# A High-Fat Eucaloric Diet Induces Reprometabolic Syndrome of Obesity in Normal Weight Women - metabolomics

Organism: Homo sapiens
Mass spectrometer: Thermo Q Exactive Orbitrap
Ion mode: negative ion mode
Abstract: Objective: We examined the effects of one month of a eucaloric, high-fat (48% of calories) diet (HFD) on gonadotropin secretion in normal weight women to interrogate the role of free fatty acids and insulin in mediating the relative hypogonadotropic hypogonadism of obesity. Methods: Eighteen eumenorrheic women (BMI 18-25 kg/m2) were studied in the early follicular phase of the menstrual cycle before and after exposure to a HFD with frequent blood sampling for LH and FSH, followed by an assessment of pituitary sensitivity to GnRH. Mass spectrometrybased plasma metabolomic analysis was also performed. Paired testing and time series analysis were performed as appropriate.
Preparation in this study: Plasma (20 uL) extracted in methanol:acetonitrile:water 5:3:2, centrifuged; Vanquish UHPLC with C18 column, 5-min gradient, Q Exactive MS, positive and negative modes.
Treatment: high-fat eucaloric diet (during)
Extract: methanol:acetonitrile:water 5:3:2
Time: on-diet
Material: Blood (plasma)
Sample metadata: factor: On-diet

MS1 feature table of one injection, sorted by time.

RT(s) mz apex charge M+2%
128 309.208 1.7e5 - -
128 205.123 7.7e4 - -
128 295.228 4.8e4 - -
129 211.134 3.0e5 - -
129 104.024 2.5e5 - -
129 371.067 7.1e4 - -
129 229.181 2.7e5 - -
129 90.008 2.2e5 - -
129 66.008 8.6e4 - -
129 92.032 6.9e4 - -
129 94.003 6.8e4 - -
130 459.203 3.9e5 1 -
130 867.596 2.3e5 - -
130 717.528 7.2e4 - -
130 405.250 6.7e4 - -
130 297.207 6.5e4 - -
130 818.592 5.5e4 - -
130 535.406 4.9e4 - -
130 198.078 3.5e5 - -
130 200.094 3.4e5 - -
130 285.207 2.5e5 - -
130 173.046 2.0e5 - -
130 487.419 1.1e5 - -
130 463.329 9.9e4 - -
130 241.084 8.9e4 - -
130 467.208 4.7e4 - -
130 433.152 1.7e5 - -
130 225.110 1.4e5 - -
131 197.097 7.9e4 - -
131 93.511 4.0e4 - -
131 428.874 7.6e4 - -
131 445.193 6.9e4 - -
131 91.020 2.2e5 - -
131 187.098 1.2e5 - -
131 481.266 1.1e5 - -
131 890.593 1.0e5 - -
131 371.244 9.0e4 - -
131 102.955 8.5e4 - -
131 129.975 7.9e4 - -
131 170.046 7.6e4 - -
131 430.871 7.1e4 - -
131 158.975 4.9e4 - -
131 242.176 4.4e4 - -
131 434.154 4.3e4 - -
132 431.177 1.6e5 - -
132 353.209 1.3e5 - -
132 225.149 1.2e5 - -
132 868.602 1.1e5 - -
132 792.580 8.6e4 - -
132 467.252 8.5e4 - -
132 327.218 8.2e4 - -
132 329.234 6.8e4 - -
132 411.385 6.7e4 - -
132 480.310 5.6e4 - -
132 829.573 4.5e4 - -
132 134.046 4.4e4 - -
132 341.252 4.4e4 - -
132 91.021 4.0e5 - -
132 297.047 2.4e5 - -
132 253.181 1.5e5 - -
132 359.084 1.3e5 - -
132 112.986 5.4e4 - -
132 391.271 5.4e4 - -
132 134.059 8.4e4 - -
132 816.577 7.2e4 - -
132 311.014 4.6e4 - -
133 343.268 7.6e4 - -
133 255.197 2.0e5 - -
133 891.596 5.7e4 - -
133 726.545 5.3e4 - -
133 405.305 3.5e5 1 -
133 611.406 1.7e5 1 -
133 413.166 1.6e5 - -
133 521.387 1.2e5 - -
133 354.203 1.1e5 - -
133 421.300 9.7e4 - -
133 531.249 9.3e4 - -
133 345.284 6.4e4 - -
133 85.173 3.9e4 - -
134 257.176 3.9e5 - -
134 315.254 1.2e5 - -
134 381.196 7.2e4 - -
134 426.188 3.4e5 - -
134 241.181 2.8e5 - -
134 453.323 9.8e4 - -
134 223.028 8.3e4 - -
134 450.297 6.7e4 - -
134 72.992 6.4e4 - -
134 871.692 5.0e4 - -
134 677.450 4.7e4 - -
134 160.935 4.6e4 - -
134 299.223 1.1e5 - -
134 116.931 6.9e4 - -
134 239.165 5.5e4 - -
135 477.344 1.6e5 - -
135 239.126 1.2e5 - -
135 253.142 6.5e4 - -
135 501.435 1.7e5 - -
135 579.413 7.8e4 - -
135 307.203 5.4e4 - -
135 507.370 5.2e4 - -
135 227.201 1.8e5 - -
135 293.213 1.0e5 - -
135 221.154 1.0e5 - -
136 295.228 2.9e5 - -
136 237.150 1.4e5 - -
136 115.014 1.2e5 - -
136 267.197 8.3e4 - -
137 271.228 3.9e5 - -
137 307.195 2.1e5 - -
137 253.181 7.9e4 - -
137 363.255 4.9e4 - -
137 439.256 4.9e4 - -
137 347.263 4.8e4 - -
137 389.275 4.3e5 1 -
137 243.197 2.7e5 - -
137 449.295 1.9e5 - -
137 521.259 1.6e5 - -
137 427.182 1.4e5 - -
137 368.218 9.8e4 - -
137 343.171 8.5e4 - -
137 528.255 5.2e4 - -
137 614.359 5.2e4 - -
137 724.530 6.8e4 - -
138 653.359 7.2e4 - -
138 126.030 6.3e4 - -
138 168.077 6.1e4 - -
138 233.155 3.2e5 - -
138 112.050 1.6e5 - -
138 106.036 1.3e5 - -
138 431.319 8.7e4 - -
138 139.061 6.3e4 - -
138 404.292 1.8e5 - -
138 172.051 1.1e5 - -
138 549.290 8.7e4 - -
138 688.582 6.4e4 - -
139 166.040 3.1e5 - -
139 149.009 2.4e5 - -
139 387.098 1.2e5 - -
139 116.931 7.9e4 - -
139 146.965 5.6e4 - -
140 367.214 4.4e5 - -
140 90.008 3.8e5 - -
140 313.239 3.6e5 1 -
140 94.040 2.7e5 - -
140 341.174 2.2e5 - -
140 106.043 1.7e5 - -
140 192.077 1.5e5 - -
140 389.258 1.2e5 - -
140 126.066 9.3e4 - -
140 139.069 8.9e4 - -
140 169.061 7.0e4 - -
140 467.233 3.0e5 - -
140 587.239 8.9e4 - -
140 785.670 7.0e4 - -
140 392.293 5.6e4 - -
140 119.048 7.2e4 - -
141 283.228 9.6e4 - -
141 85.028 5.2e4 - -
141 139.061 7.9e4 - -
142 456.271 1.3e5 - -
142 185.046 7.8e4 - -
142 84.020 6.5e4 - -
142 100.998 3.3e5 - -
142 257.212 1.7e5 - -
142 177.041 7.3e4 - -
142 551.363 6.9e4 - -
142 125.071 6.6e4 - -
143 126.030 8.1e4 - -
143 752.554 7.8e4 - -
143 215.068 6.8e4 - -
143 134.046 6.5e4 - -
143 717.528 6.2e4 - -
143 237.089 4.2e5 - -
143 187.062 3.9e5 - -
143 149.082 3.8e5 - -
143 169.051 3.6e5 - -
143 133.059 3.5e5 - -
143 176.093 3.3e5 - -
143 211.170 3.3e5 - -
143 199.073 3.3e5 - -
143 215.105 3.2e5 - -
143 196.062 3.2e5 - -
143 224.094 3.0e5 - -
143 214.109 2.9e5 - -
143 122.071 2.9e5 - -
143 191.093 2.9e5 - -
143 155.035 2.9e5 - -
143 201.078 2.7e5 - -
143 187.098 2.7e5 - -
143 251.105 2.6e5 - -
143 175.098 2.4e5 - -
143 226.110 2.4e5 - -
143 117.044 2.3e5 - -
143 146.046 2.0e5 - -
143 187.081 2.0e5 - -
143 110.071 2.0e5 - -
143 264.101 2.0e5 - -
143 253.121 1.9e5 - -
143 93.044 1.8e5 - -
143 137.082 1.6e5 - -
143 170.046 1.5e5 - -
143 163.098 1.5e5 - -
143 293.127 1.4e5 - -
143 226.073 1.3e5 - -
143 217.073 1.2e5 - -
143 245.116 1.1e5 - -
143 149.054 1.1e5 - -
143 267.112 9.6e4 - -
143 178.073 9.3e4 - -
143 307.143 9.1e4 - -
143 267.100 8.4e4 - -
143 255.136 8.2e4 - -
143 253.084 7.6e4 - -
143 296.127 7.5e4 - -
143 268.096 6.9e4 - -
143 172.087 6.9e4 - -
143 295.143 6.7e4 - -
143 184.915 5.9e4 - -
143 290.116 1.1e5 - -
143 617.063 9.3e4 - -
143 258.100 6.7e4 - -
144 778.564 6.2e4 - -
144 481.354 6.3e4 - -
144 249.186 2.3e5 - -
145 472.260 6.6e4 - -
145 529.466 3.1e5 1 -
145 607.444 2.9e5 1 -
145 299.259 2.8e5 - -
145 267.158 1.4e5 - -
145 443.280 1.4e5 - -
145 545.264 1.2e5 - -
145 617.483 9.0e4 - -
145 467.321 7.9e4 - -
145 418.344 6.9e4 - -
145 890.592 6.0e4 - -
145 470.285 2.1e5 - -
145 361.278 1.6e5 - -
145 112.039 8.5e4 - -
145 275.202 8.4e4 - -
145 126.066 7.9e4 - -
145 702.598 7.1e4 - -
145 135.075 6.8e4 - -
145 215.010 6.2e4 - -
146 139.050 1.7e5 - -
146 148.087 1.3e5 - -
146 235.074 7.9e4 - -
146 267.100 6.3e4 - -
146 212.057 6.2e4 - -
146 201.906 5.7e4 - -
146 373.278 5.3e4 - -
146 152.082 1.4e5 - -
146 236.094 9.6e4 - -
146 290.116 8.2e4 - -
146 245.116 8.1e4 - -
146 116.931 7.9e4 - -
146 258.100 7.4e4 - -
146 298.247 1.0e5 - -
147 299.202 3.9e5 - -
147 779.518 2.3e5 1 36
147 526.203 2.0e5 1 -
147 555.481 1.7e5 - -
147 509.261 1.7e5 - -
147 492.282 1.6e5 - -
147 463.343 1.1e5 - -
147 468.235 1.0e5 - -
147 513.238 9.9e4 - -
147 509.362 6.4e4 - -
147 595.495 5.5e4 - -
147 527.254 1.8e5 - -
147 535.274 1.5e5 - -
147 228.125 7.6e4 - -
147 188.082 7.4e4 - -
147 144.922 7.0e4 - -
147 174.041 6.6e4 - -
147 189.097 5.9e4 - -
147 160.935 5.6e4 - -
147 139.069 5.8e4 - -
148 165.040 2.1e5 - -
148 223.028 1.3e5 - -
148 240.059 1.0e5 - -
148 106.047 7.3e4 - -
148 111.055 2.2e5 - -
148 112.050 2.0e5 - -
148 296.127 7.5e4 - -
148 84.020 7.5e4 - -
148 149.071 6.1e4 - -
148 241.056 6.1e4 - -
148 396.348 1.8e5 1 -
148 375.314 6.5e4 - -
148 531.249 5.9e4 - -
148 184.915 5.4e4 - -
149 301.218 3.2e5 - -
149 232.120 7.5e4 - -
149 129.029 5.7e4 - -
149 106.036 2.5e5 - -
149 284.127 8.7e4 - -
149 186.086 8.6e4 - -
149 175.081 8.0e4 - -
149 220.084 7.9e4 - -
149 206.104 5.0e4 - -
149 251.202 4.4e5 - -
149 81.044 3.1e5 - -
149 101.023 1.0e5 - -
149 141.066 9.5e4 - -
150 116.931 7.4e4 - -
150 169.061 7.8e4 - -
150 122.071 3.1e5 - -
150 215.010 6.0e4 - -
151 77.258 8.6e4 - -
151 221.104 8.0e4 - -
151 207.105 6.2e4 - -
152 465.359 1.5e5 - -
152 517.390 1.0e5 - -
152 535.407 9.5e4 - -
152 147.074 9.3e4 - -
152 228.205 5.6e4 - -
152 231.089 9.6e4 - -
152 284.127 7.7e4 - -
152 685.491 2.5e5 - -
152 345.205 2.2e5 - -
152 323.223 2.2e5 - -
152 686.494 1.8e5 - -
152 389.289 1.1e5 - -
152 373.206 8.0e4 - -
153 455.269 4.3e5 - -
153 525.201 4.0e5 - -
153 444.245 2.6e5 - -
153 239.202 2.3e5 - -
153 116.931 8.2e4 - -
153 347.263 7.2e4 - -
153 146.024 5.7e4 - -
153 171.102 3.4e5 - -
153 451.292 5.1e4 - -
153 373.278 5.1e4 - -
154 149.035 7.7e4 - -
154 157.086 1.0e5 - -
154 118.003 9.1e4 - -
154 218.068 8.5e4 - -
154 317.127 7.6e4 - -
154 144.043 7.4e4 - -
154 212.057 7.0e4 - -
155 265.218 9.5e4 - -
155 113.071 7.9e4 - -
155 283.228 5.6e4 - -
156 377.274 1.1e5 - -
156 313.239 9.2e4 - -
156 418.344 5.8e4 - -
156 123.038 8.9e4 - -
156 112.039 7.3e4 - -
156 112.998 6.7e4 - -
156 103.039 6.5e4 - -
157 125.054 1.7e5 - -
157 389.289 1.2e5 - -
157 481.303 9.6e4 - -
157 134.046 8.3e4 - -
157 168.077 6.3e4 - -
157 353.343 1.3e5 - -
157 146.965 8.1e4 - -
157 125.071 6.2e4 - -
157 128.024 5.5e4 - -
157 207.105 6.7e4 - -
158 633.529 2.1e5 1 -
158 221.104 5.7e4 - -
158 126.066 7.0e4 - -
158 273.207 3.0e5 - -
158 635.475 2.9e5 1 -
158 295.189 2.6e5 - -
158 309.205 1.3e5 - -
159 311.296 3.1e5 1 -
159 323.190 1.7e5 - -
159 101.034 8.5e4 - -
159 535.403 7.5e4 - -
159 141.066 7.2e4 - -
159 340.204 6.0e4 - -
159 851.564 9.5e4 - -
159 495.318 8.5e4 - -
159 853.579 7.0e4 - -
160 204.089 4.1e5 - -
160 251.105 4.0e5 - -
160 224.094 4.0e5 - -
160 160.051 3.9e5 - -
160 214.109 3.7e5 - -
160 115.029 3.6e5 - -
160 176.093 3.5e5 - -
160 197.083 3.5e5 - -
160 178.061 3.4e5 - -
160 187.098 3.4e5 - -
160 215.105 3.4e5 - -
160 254.116 3.3e5 - -
160 241.121 3.1e5 - -
160 135.055 3.1e5 - -
160 164.082 3.0e5 - -
160 201.078 3.0e5 - -
160 203.093 2.9e5 - -
160 174.066 2.8e5 - -
160 230.105 2.8e5 - -
160 202.109 2.6e5 - -
160 280.132 2.5e5 - -
160 241.084 2.4e5 - -
